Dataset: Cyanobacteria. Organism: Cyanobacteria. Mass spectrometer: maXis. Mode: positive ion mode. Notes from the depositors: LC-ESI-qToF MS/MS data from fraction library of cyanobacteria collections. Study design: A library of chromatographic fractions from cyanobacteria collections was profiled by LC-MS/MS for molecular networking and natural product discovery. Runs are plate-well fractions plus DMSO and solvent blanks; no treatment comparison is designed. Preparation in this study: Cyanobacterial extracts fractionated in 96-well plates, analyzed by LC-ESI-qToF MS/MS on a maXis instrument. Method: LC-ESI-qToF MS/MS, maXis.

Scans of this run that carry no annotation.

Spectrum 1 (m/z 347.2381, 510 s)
large (over 30%): 345.238
small (up to 10%): 210.063,141.937,345.156,141.135,189.140,345.185,247.172,303.301,179.109,247.213,185.099,195.764,305.248,103.040,239.245,339.256,149.094,171.111,206.125,215.183,342.418

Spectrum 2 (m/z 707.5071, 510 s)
large (over 30%): 365.265,235.130
medium (10 to 30%): 366.265,226.951,347.252,236.132
small (up to 10%): 607.773,371.273,365.342,345.237,184.174,387.245,563.306,367.275,401.223,158.963,173.029,265.962,107.043,160.075,228.953,391.275

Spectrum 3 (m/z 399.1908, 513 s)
large (over 30%): 397.269,396.255,163.074,374.150,156.140,260.931,277.214,359.163,310.312,158.969,139.093,181.125,229.068,265.965,274.178,365.716,397.231,164.113,368.250,305.210,379.196,109.065

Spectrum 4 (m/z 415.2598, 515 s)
large (over 30%): 347.253,249.143,327.189,371.258,413.323,397.267,413.261,413.181,156.078,108.137,178.120,349.263,101.060,291.163,328.199
medium (10 to 30%): 305.203,413.369,347.299,286.184,339.230,395.327,304.192

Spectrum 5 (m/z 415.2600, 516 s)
large (over 30%): 286.190,327.192,347.252,397.270
medium (10 to 30%): 245.150,328.193,249.151,301.176,232.144,297.172,413.285,413.255,287.194,303.194,208.101,133.089,181.093,365.884,245.979,413.186,179.101
small (up to 10%): 348.260

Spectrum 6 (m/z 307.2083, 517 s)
large (over 30%): 305.156
medium (10 to 30%): 305.246,238.922,165.126,243.924,259.221,107.967,264.125,192.148,133.066,145.038,211.119,285.904,135.967
small (up to 10%): 305.074,272.879,305.116,305.297,238.882,269.226,121.062

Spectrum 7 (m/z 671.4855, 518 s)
large (over 30%): 347.254,348.260
medium (10 to 30%): 345.230,668.432
small (up to 10%): 286.847,302.214,220.102,226.954,284.268,289.085,304.942,149.091,348.296,189.011,310.151,333.272,376.856,134.999,251.085,668.366,385.225,401.928

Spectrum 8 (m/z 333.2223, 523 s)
large (over 30%): 331.107,109.096,163.143,228.884,131.987,107.086,329.270,252.177,264.170,145.978,291.231,292.229,278.125,158.962,241.874,329.205,134.998,331.254,100.110,317.280,330.083,215.098

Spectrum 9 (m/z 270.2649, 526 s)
large (over 30%): 219.197,131.090,156.969,255.251,165.164,223.169,190.074,201.187,135.119,187.148,268.218,177.160,213.142

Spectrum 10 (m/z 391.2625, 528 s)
large (over 30%): 263.161,262.189,303.193,264.164,373.267
medium (10 to 30%): 263.196,291.191,305.245,135.075,304.193,294.180,191.104,308.230,285.224,249.150,317.213,333.283,218.161,179.103,389.257,123.040,287.247

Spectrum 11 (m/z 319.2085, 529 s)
large (over 30%): 317.211,317.120,275.204,309.892,230.890,179.103,184.895,317.057,297.072,143.108,295.192,191.941,200.161,257.197,156.887,153.055,173.126,150.086
medium (10 to 30%): 317.172

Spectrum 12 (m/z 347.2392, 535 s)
large (over 30%): 345.240,345.114,157.101,333.130,259.060,141.130,261.104,345.158,179.146,193.156,301.222
medium (10 to 30%): 257.184,278.873,321.240,203.091,305.244
